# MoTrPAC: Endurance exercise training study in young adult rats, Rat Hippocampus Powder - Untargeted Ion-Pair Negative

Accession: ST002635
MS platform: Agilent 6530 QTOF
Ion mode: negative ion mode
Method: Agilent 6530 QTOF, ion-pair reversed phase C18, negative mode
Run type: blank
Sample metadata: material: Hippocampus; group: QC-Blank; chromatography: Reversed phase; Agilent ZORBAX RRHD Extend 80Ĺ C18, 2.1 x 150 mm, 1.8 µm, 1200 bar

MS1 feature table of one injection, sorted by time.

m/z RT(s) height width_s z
304.237 934 9.1e2 4 -
467.239 934 6.9e2 6 -
467.109 934 6.8e2 8 -
388.210 935 1.6e3 5 -
385.236 935 1.1e3 6 -
1089.983 936 9.1e2 60 -
457.318 937 1.1e3 9 -
464.287 937 1.0e3 20 -
495.304 937 9.7e2 10 -
461.311 937 7.8e2 6 -
298.158 937 6.9e2 15 -
520.315 938 1.0e3 9 -
178.977 938 7.7e2 11 -
618.299 938 6.8e2 22 -
402.298 939 1.8e3 8 -
984.996 939 1.2e3 45 -
323.219 939 1.1e3 16 -
805.628 939 1.1e3 52 -
413.325 939 9.5e2 6 -
347.010 939 7.5e2 21 -
364.211 940 1.9e3 6 -
132.924 940 1.6e3 6 -
446.212 940 1.3e3 6 -
571.334 940 1.2e3 11 -
954.043 940 7.6e2 65 -
463.328 941 6.8e2 24 -
850.924 941 6.7e2 6 -
807.018 942 9.1e2 33 -
908.786 942 6.9e2 4 -
310.972 942 6.7e2 30 -
981.956 943 1.2e3 27 -
1039.022 943 1.1e3 19 -
718.013 943 9.2e2 29 -
669.627 944 8.1e2 54 -
789.615 944 7.1e2 17 -
729.592 945 8.9e2 30 -
100.933 945 8.1e2 24 -
604.918 946 1.1e3 35 -
582.376 946 1.1e3 8 -
484.412 946 9.5e2 9 -
470.034 947 9.5e2 30 -
722.960 947 7.2e2 13 -
472.258 948 8.3e2 17 -
743.814 948 7.9e2 14 -
280.159 949 1.3e3 18 -
801.989 949 6.7e2 16 -
869.275 950 1.2e3 8 -
395.951 950 1.1e3 16 -
352.245 950 1.0e3 48 -
768.925 950 9.9e2 39 -
313.171 950 7.2e2 8 -
806.625 951 1.1e3 24 -
526.456 951 9.9e2 8 -
431.987 951 9.9e2 8 -
590.392 951 7.5e2 52 -
842.006 951 6.7e2 29 -
413.328 951 6.7e2 8 -
1066.934 952 9.3e2 52 -
723.962 952 8.2e2 61 -
391.311 952 7.3e2 8 -
281.250 952 6.9e2 13 -
1167.696 953 9.8e2 28 -
719.988 953 8.9e2 16 -
1151.911 953 8.7e2 38 -
790.597 953 7.3e2 22 -
746.614 953 7.0e2 7 -
1039.232 954 1.5e3 28 -
997.741 954 1.1e3 63 -
954.246 954 9.4e2 7 -
849.531 954 8.7e2 16 -
115.920 954 8.2e2 20 -
722.038 954 8.0e2 17 -
433.333 954 7.3e2 7 -
565.909 954 7.2e2 17 -
791.592 954 6.7e2 9 -
828.789 955 1.0e3 58 -
1139.677 955 1.0e3 93 -
812.001 955 9.2e2 19 -
715.038 955 8.8e2 25 -
554.301 955 7.6e2 36 -
729.598 956 1.1e3 11 -
328.199 957 1.5e3 19 -
499.363 957 1.5e3 6 -
473.006 957 1.1e3 28 -
313.946 957 1.1e3 9 -
637.063 957 7.6e2 29 -
801.989 957 6.9e2 9 -
499.368 958 1.1e3 9 -
1082.718 958 1.0e3 52 -
771.899 958 8.1e2 37 -
743.811 958 7.9e2 40 -
774.874 958 6.7e2 19 -
382.130 959 1.0e3 20 -
415.306 959 7.6e2 5 -
607.891 959 7.1e2 13 -
467.291 960 7.0e2 12 -
968.772 960 6.9e2 16 -
223.020 960 6.8e2 16 -
1010.239 961 1.4e3 8 1
799.766 961 1.1e3 45 -
826.011 961 9.4e2 10 -
1095.217 962 1.3e3 7 -
755.307 962 1.3e3 10 -
667.353 962 1.2e3 5 -
1180.194 962 9.7e2 9 -
603.405 962 6.8e2 14 -
480.310 962 6.8e2 8 -
494.329 963 1.7e3 9 -
697.462 963 1.5e3 5 -
778.597 963 1.4e3 5 -
439.138 963 1.4e3 4 -
671.197 963 1.3e3 5 -
674.170 963 9.9e2 7 -
665.248 963 9.2e2 4 -
650.882 963 8.2e2 24 -
393.172 963 7.7e2 11 -
1173.955 963 7.4e2 50 -
398.924 963 7.4e2 20 -
752.333 963 7.0e2 8 -
923.861 964 2.0e3 5 1
700.434 964 1.8e3 7 -
510.167 964 1.8e3 7 -
592.170 964 1.6e3 8 1
437.144 964 1.3e3 8 -
496.309 964 1.1e3 39 -
595.141 964 7.9e2 7 -
1187.339 964 6.7e2 5 -
583.245 965 1.7e3 7 1
811.679 965 1.5e3 5 1
483.900 965 7.9e2 36 -
283.265 966 1.5e3 8 -
391.305 967 9.4e2 8 -
528.475 968 2.1e3 8 1
347.010 968 8.1e2 24 -
732.453 970 2.0e3 6 1
669.457 970 1.7e3 7 1
997.741 970 1.2e3 28 -
726.935 970 1.1e3 14 -
689.898 970 9.8e2 20 -
62.987 970 7.4e2 20 -
611.542 971 1.0e3 8 -
397.150 971 7.2e2 12 -
742.804 971 6.8e2 10 -
559.472 972 1.4e3 11 -
568.315 972 9.7e2 47 -
1061.952 972 8.1e2 10 -
533.205 972 8.0e2 7 -
463.159 972 7.1e2 6 -
530.232 973 1.7e3 7 -
1080.949 973 1.0e3 15 -
451.203 974 7.9e2 7 -
805.967 974 7.3e2 17 -
714.788 975 9.6e2 17 -
834.044 975 8.6e2 95 -
757.027 975 8.1e2 46 -
388.030 975 6.7e2 37 -
1168.701 976 1.1e3 19 -
558.297 976 8.1e2 28 -
393.172 976 6.7e2 50 -
494.327 977 1.5e3 9 -
1124.207 977 1.4e3 56 -
729.591 977 8.9e2 12 -
390.311 978 1.5e3 47 -
298.155 978 7.8e2 7 -
912.770 979 9.1e2 12 -
1165.926 980 9.9e2 89 -
352.250 980 7.9e2 8 -
391.292 981 1.2e3 5 -
729.642 981 1.1e3 9 -
750.070 981 1.0e3 13 -
395.950 981 9.5e2 20 -
850.928 981 6.8e2 49 -
351.251 982 8.9e2 12 -
543.389 982 8.4e2 6 -
706.546 982 7.2e2 9 -
790.582 983 1.2e3 11 -
443.246 984 1.6e3 6 -
1039.229 984 1.5e3 28 -
489.363 984 9.2e2 26 -
398.921 984 7.6e2 10 -
506.243 985 1.3e3 7 -
468.288 985 1.2e3 9 -
578.387 985 9.1e2 5 -
444.249 985 8.4e2 5 -
449.943 986 1.0e3 4 -
496.320 986 1.0e3 9 -
886.579 986 7.6e2 20 -
555.014 986 7.1e2 6 -
467.288 987 1.4e3 14 -
913.587 987 1.3e3 6 -
339.301 987 8.4e2 15 -
225.994 988 1.3e3 24 -
790.591 989 1.3e3 15 -
738.835 989 8.3e2 42 -
618.296 989 7.4e2 9 -
937.579 991 1.8e3 6 -
269.248 991 1.2e3 5 -
417.323 991 1.2e3 6 -
805.565 991 7.2e2 13 -
430.328 991 6.7e2 6 -
685.489 992 1.0e3 9 -
845.595 992 9.4e2 16 -
1190.446 994 1.8e3 50 -
382.131 994 7.5e2 4 -
748.486 995 1.4e3 13 -
568.880 995 1.1e3 16 -
733.609 995 1.0e3 15 -
346.295 995 9.1e2 13 -
774.873 995 7.9e2 11 -
468.282 995 7.7e2 10 -
851.545 996 1.9e3 6 -
459.327 996 1.3e3 10 -
954.252 996 1.2e3 16 -
570.333 996 8.4e2 18 -
719.987 996 8.2e2 18 -
932.541 996 7.3e2 42 -
100.935 996 7.2e2 6 -
824.607 997 1.5e3 17 -
493.330 997 1.0e3 7 -
429.015 997 7.7e2 21 -
545.280 997 7.6e2 6 -
818.596 997 6.9e2 6 -
572.312 998 1.4e3 10 1
352.246 998 1.1e3 22 -
1083.724 998 8.9e2 33 -
869.065 998 8.8e2 24 -
747.571 998 7.2e2 24 -
508.313 998 7.1e2 13 -
495.307 999 1.1e3 15 -
749.064 999 8.9e2 10 -
793.584 999 8.8e2 25 -
62.988 999 8.4e2 8 -
942.583 1000 7.2e2 10 -
912.762 1000 7.2e2 38 -
825.600 1001 1.1e3 19 -
760.589 1001 9.0e2 28 -
823.810 1001 7.1e2 18 -
969.724 1002 1.2e3 14 -
718.019 1002 1.0e3 8 -
280.159 1003 1.6e3 14 -
565.904 1003 1.1e3 13 -
1003.997 1003 1.1e3 8 -
349.986 1003 9.2e2 10 -
750.547 1003 8.4e2 11 -
399.325 1003 8.4e2 8 -
825.613 1003 7.8e2 9 -
313.165 1003 6.9e2 9 -
390.312 1004 1.7e3 46 -
802.991 1004 7.5e2 8 -
636.010 1005 2.0e3 121 -
552.086 1005 6.8e2 14 -
850.641 1005 6.7e2 13 -
545.283 1006 1.1e3 27 1
719.990 1006 7.4e2 12 -
801.989 1006 7.0e2 35 -
483.900 1007 1.3e3 12 -
590.391 1007 1.3e3 19 -
788.551 1007 8.9e2 14 -
799.767 1007 8.8e2 26 -
175.981 1007 8.2e2 9 -
692.872 1007 6.8e2 46 -
852.543 1008 8.3e2 16 -
848.565 1008 6.7e2 27 -
732.884 1008 6.6e2 12 -
805.567 1009 1.0e3 16 -
223.020 1009 9.0e2 19 -
501.242 1009 8.4e2 13 -
1145.744 1009 8.3e2 34 -
718.415 1009 7.7e2 8 -
704.587 1010 7.8e2 8 -
738.533 1010 7.3e2 8 -
758.575 1010 6.9e2 16 -
875.548 1011 7.7e2 19 -
618.303 1011 7.2e2 20 -
403.301 1011 6.7e2 10 -
1062.017 1012 1.8e3 7 -
484.277 1012 1.7e3 15 -
369.301 1012 1.0e3 6 -
398.926 1012 6.9e2 11 -
928.561 1013 1.2e3 27 -
653.596 1013 7.0e2 10 -
743.814 1013 6.8e2 21 -
554.300 1013 6.7e2 18 -
494.328 1014 1.6e3 20 -
604.919 1014 1.1e3 61 -
848.574 1014 8.4e2 6 -
954.043 1014 7.5e2 28 -
555.013 1014 7.1e2 21 -
741.646 1015 1.0e3 27 -
481.125 1015 8.2e2 26 -
771.899 1015 7.9e2 43 -
62.986 1015 7.8e2 8 -
795.559 1016 8.9e2 7 -
881.631 1016 8.8e2 12 -
654.577 1016 7.4e2 9 -
725.937 1016 7.0e2 8 -
960.530 1017 8.5e2 7 -
419.239 1017 7.8e2 13 -
780.561 1017 7.4e2 8 -
989.504 1017 7.4e2 13 -
788.538 1017 6.8e2 7 -
391.310 1018 7.1e2 14 -
463.322 1018 6.8e2 14 -
937.525 1018 6.8e2 10 -
697.484 1019 7.5e2 16 -
742.648 1020 1.0e3 16 -
778.577 1020 9.2e2 38 -
281.248 1020 9.0e2 11 -
803.608 1020 9.0e2 9 -
561.484 1021 1.2e3 10 -
845.585 1021 1.0e3 22 -
558.295 1021 9.1e2 19 -
465.175 1022 2.0e3 5 -
611.276 1022 1.8e3 7 1
756.500 1022 1.6e3 6 -
759.472 1022 1.2e3 6 -
347.010 1022 9.7e2 7 -
745.612 1022 9.0e2 14 -
861.633 1022 8.7e2 24 -
623.571 1022 8.6e2 8 -
607.891 1022 7.8e2 9 -
703.594 1022 7.3e2 14 -
627.552 1022 7.2e2 19 -
468.279 1022 7.0e2 8 -
620.202 1023 1.5e3 7 -
696.256 1023 1.1e3 7 -
699.228 1023 8.5e2 12 -
743.636 1023 7.4e2 15 -
753.526 1023 7.3e2 8 -
538.197 1024 1.4e3 9 -
895.772 1024 1.2e3 6 1
734.617 1024 1.0e3 7 -
623.174 1024 9.1e2 9 -
813.594 1024 6.9e2 4 -
990.990 1025 9.5e2 23 -
886.575 1025 8.9e2 8 -
715.038 1025 8.1e2 58 -
828.790 1025 7.7e2 18 -
847.953 1025 7.1e2 16 -
851.643 1026 7.5e2 13 -
637.061 1026 7.2e2 29 -
572.312 1027 1.3e3 10 -
819.636 1027 1.3e3 7 -
496.311 1027 1.1e3 11 -
875.552 1027 8.4e2 16 -
1159.459 1027 7.1e2 13 -
901.588 1028 9.3e2 8 -
313.947 1028 9.0e2 10 -
393.172 1028 8.1e2 20 -
850.928 1028 7.6e2 28 -
491.318 1029 1.6e3 12 -
741.642 1029 1.5e3 5 -
957.613 1029 1.3e3 5 1
805.567 1029 1.1e3 9 -
1020.598 1029 1.0e3 7 1
768.523 1030 7.8e2 6 -
841.581 1030 7.5e2 17 -
960.597 1030 7.1e2 15 -
725.622 1031 7.7e2 24 -
651.075 1031 7.2e2 5 -
679.000 1031 7.0e2 6 -
431.988 1032 9.4e2 14 -
658.836 1032 9.0e2 9 -
821.639 1032 8.8e2 15 -
871.575 1033 1.1e3 19 -
742.807 1033 9.9e2 10 -
429.014 1033 8.2e2 7 -
1160.943 1033 7.3e2 17 -
794.565 1034 9.0e2 14 -
864.597 1034 8.9e2 6 -
711.616 1034 8.2e2 14 -
713.630 1034 8.0e2 10 -
555.012 1034 7.5e2 14 -
896.628 1035 1.1e3 30 -
912.763 1035 1.1e3 12 -
734.617 1035 7.0e2 10 -
410.162 1037 1.5e3 17 -
705.569 1037 1.3e3 9 -
900.594 1037 8.9e2 29 -
872.568 1037 6.9e2 16 -
422.213 1038 8.3e2 14 -
820.555 1039 1.9e3 48 -
782.560 1039 1.5e3 16 -
702.593 1039 9.0e2 28 -
926.581 1039 7.1e2 10 -
842.004 1039 6.9e2 9 -
552.035 1040 7.6e2 8 -
298.156 1040 6.8e2 22 -
851.640 1041 8.1e2 10 -
875.545 1042 7.1e2 12 -
665.093 1042 7.0e2 13 -
778.581 1042 6.9e2 8 -
845.586 1043 8.2e2 9 -
826.603 1043 7.6e2 14 -
784.547 1043 6.8e2 12 -
820.633 1044 1.2e3 30 -
782.550 1045 2.0e3 11 -
339.303 1045 6.9e2 7 -
793.576 1046 1.7e3 31 -
